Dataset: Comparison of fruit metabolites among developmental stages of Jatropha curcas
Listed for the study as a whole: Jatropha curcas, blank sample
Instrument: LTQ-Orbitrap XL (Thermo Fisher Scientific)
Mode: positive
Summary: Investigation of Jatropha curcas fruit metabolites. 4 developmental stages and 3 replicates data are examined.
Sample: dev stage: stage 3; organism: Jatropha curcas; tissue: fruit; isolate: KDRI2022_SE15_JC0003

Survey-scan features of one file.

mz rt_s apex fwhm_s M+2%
941.090 1251 6.4e4 11 -
1015.090 1251 5.7e4 16 -
283.081 1251 4.7e4 9 -
529.704 1251 4.4e4 7 -
1138.122 1251 3.9e4 13 -
541.949 1251 3.8e4 18 -
545.944 1252 9.5e4 23 -
316.223 1252 9.1e4 9 -
1189.083 1252 8.1e4 14 17
644.054 1252 7.6e4 12 -
411.951 1252 7.4e4 23 -
411.700 1252 6.2e4 30 -
806.141 1252 5.6e4 19 -
1089.070 1252 5.0e4 16 -
130.526 1252 4.2e4 46 -
1173.049 1252 3.9e4 10 -
508.145 1254 6.6e4 9 -
491.118 1256 3.8e5 10 -
381.184 1256 1.4e5 8 -
288.134 1256 4.1e4 8 -
473.108 1256 4.1e4 10 -
339.107 1257 1.4e5 8 -
897.209 1257 9.6e4 7 -
147.138 1257 5.5e4 10 -
412.218 1259 3.5e5 8 -
1417.186 1259 1.7e5 10 39
803.085 1259 1.1e5 10 -
373.113 1259 5.7e4 10 -
197.081 1259 5.5e4 10 -
295.102 1259 4.9e4 13 -
419.149 1259 4.1e4 8 -
990.134 1259 4.1e4 17 -
789.115 1261 9.5e4 8 -
383.206 1261 6.6e4 8 -
414.517 1261 5.0e4 6 -
771.104 1261 4.5e4 8 -
481.098 1262 1.3e5 8 -
265.143 1262 8.5e4 10 -
545.046 1264 1.7e5 46 -
279.170 1264 1.5e5 15 -
412.174 1264 3.8e4 10 -
799.037 1266 8.5e4 10 -
360.213 1266 5.2e4 8 -
815.094 1267 1.4e5 17 10
799.094 1267 1.2e5 18 -
1155.101 1267 9.6e4 10 18
537.057 1267 6.8e4 41 -
1021.037 1267 6.3e4 46 -
1037.071 1267 4.8e4 25 -
397.169 1269 8.3e4 8 -
1294.454 1269 5.6e4 52 -
864.308 1269 5.5e4 38 -
553.032 1269 5.0e4 33 -
991.067 1271 2.4e5 46 -
1007.040 1271 9.9e4 46 -
1030.088 1271 5.3e4 18 -
482.260 1271 4.6e4 7 -
451.160 1271 3.8e4 8 -
527.053 1271 3.8e4 13 -
797.084 1272 2.1e5 10 -
863.305 1274 8.2e4 43 -
817.073 1274 7.2e4 33 -
1028.122 1274 4.9e4 35 -
989.119 1276 1.0e5 40 -
1029.084 1276 8.1e4 33 -
806.141 1277 2.0e5 10 6
799.028 1277 1.2e5 33 19
187.126 1277 1.2e5 719 -
863.974 1277 1.1e5 43 -
138.055 1277 1.1e5 10 -
799.102 1277 8.0e4 13 -
235.175 1277 6.0e4 36 -
785.084 1277 4.7e4 18 -
289.164 1277 4.2e4 7 -
102.089 1277 3.8e4 15 -
783.056 1279 1.8e5 32 -
993.072 1279 4.2e4 40 -
769.089 1281 5.3e4 8 -
1029.587 1282 7.9e4 35 -
532.519 1282 4.1e4 46 -
553.263 1284 4.9e4 8 -
1081.077 1284 4.4e4 50 -
1187.001 1284 3.9e4 25 -
943.105 1286 4.4e4 18 -
1186.332 1286 4.1e4 35 -
357.227 1286 4.0e4 10 -
799.018 1287 6.1e4 22 -
863.639 1289 1.2e5 46 -
467.118 1289 1.1e5 8 -
799.037 1289 8.8e4 22 -
1289.174 1289 5.5e4 10 -
1099.107 1289 4.8e4 45 -
321.060 1289 4.8e4 12 -
307.001 1289 4.4e4 45 -
473.108 1290 1.5e5 10 -
508.145 1290 1.1e5 12 -
1271.164 1290 4.6e4 8 -
491.286 1294 3.4e5 8 -
487.242 1294 3.2e5 8 -
305.066 1294 5.9e4 10 -
799.109 1294 5.2e4 15 -
1295.457 1294 5.0e4 48 -
971.282 1294 4.3e4 7 -
537.558 1294 3.9e4 46 -
897.221 1296 4.2e5 7 -
515.527 1296 1.0e5 42 -
1080.075 1296 9.4e4 45 -
825.357 1296 8.9e4 7 -
1381.762 1296 7.7e4 7 -
1382.263 1296 3.9e4 7 -
1184.128 1297 3.0e5 13 21
813.078 1297 1.6e5 15 -
346.656 1297 1.4e5 8 -
524.532 1297 4.7e4 43 -
996.731 1297 4.2e4 7 -
177.034 1300 3.7e5 50 -
212.118 1300 3.4e5 8 -
1000.127 1300 4.2e4 17 -
785.084 1302 3.7e5 10 9
882.216 1302 3.1e5 8 -
972.132 1302 1.2e5 10 -
981.224 1302 7.1e4 10 -
608.385 1302 5.9e4 5 -
369.118 1302 5.8e4 9 -
375.170 1302 5.5e4 7 -
517.538 1302 5.1e4 48 -
981.726 1302 3.8e4 10 -
336.192 1306 6.0e4 9 -
130.526 1306 5.1e4 22 -
970.116 1306 4.5e4 16 -
783.068 1307 2.1e5 26 -
834.408 1307 7.1e4 24 -
553.596 1307 4.4e4 7 -
579.171 1307 4.3e4 12 -
1123.679 1309 7.9e4 24 -
366.202 1309 4.8e4 9 -
188.128 1309 4.7e4 10 -
859.341 1311 3.0e5 9 14
914.213 1311 2.9e5 7 -
397.169 1311 1.4e5 9 -
313.155 1311 3.6e4 7 -
643.130 1313 5.7e4 10 -
601.119 1313 5.4e4 21 -
235.185 1314 8.3e4 48 -
235.175 1314 6.7e4 32 -
411.700 1314 5.2e4 14 -
538.156 1314 3.6e4 7 -
540.244 1316 2.6e5 7 -
521.129 1316 2.5e5 9 -
899.208 1316 1.0e5 9 -
479.155 1316 5.1e4 12 -
547.175 1316 3.7e4 7 -
606.182 1318 2.0e5 9 -
533.259 1318 7.1e4 7 -
334.568 1318 4.0e4 8 -
327.574 1318 3.7e4 9 -
571.145 1320 9.9e4 9 -
885.229 1320 8.5e4 10 -
507.280 1320 8.4e4 9 -
336.192 1320 4.9e4 8 -
375.238 1320 4.9e4 10 -
1021.262 1320 4.5e4 7 -
659.119 1320 3.9e4 9 -
1026.970 1320 3.8e4 7 -
619.166 1321 2.0e5 8 -
287.149 1321 7.4e4 8 -
636.192 1321 5.2e4 7 -
433.100 1321 4.1e4 10 -
1373.233 1323 2.2e5 8 29
490.040 1323 1.1e5 8 -
510.553 1323 8.0e4 10 -
518.539 1323 6.7e4 10 -
853.986 1323 4.9e4 10 -
965.084 1325 1.8e5 10 37
963.108 1325 1.3e5 10 -
483.045 1325 7.6e4 8 -
506.048 1325 7.2e4 10 -
502.564 1325 5.7e4 10 -
960.099 1325 5.5e4 10 -
953.607 1325 4.8e4 7 -
498.026 1325 4.1e4 8 -
1280.475 1325 4.0e4 10 -
445.302 1326 9.0e4 8 -
967.589 1326 4.5e4 10 -
767.073 1328 9.9e4 10 -
505.265 1328 4.8e4 7 -
978.091 1330 5.3e4 21 -
993.061 1330 5.2e4 21 -
859.314 1330 4.6e4 26 -
517.543 1331 1.2e5 19 -
433.122 1331 7.5e4 24 -
235.186 1331 6.5e4 49 -
975.141 1331 5.8e4 19 -
815.058 1331 5.6e4 27 -
1287.967 1331 4.8e4 19 -
785.056 1331 4.4e4 17 -
347.134 1331 4.3e4 8 -
1387.212 1333 3.2e5 10 37
256.547 1333 1.0e5 10 -
455.095 1333 9.4e4 8 -
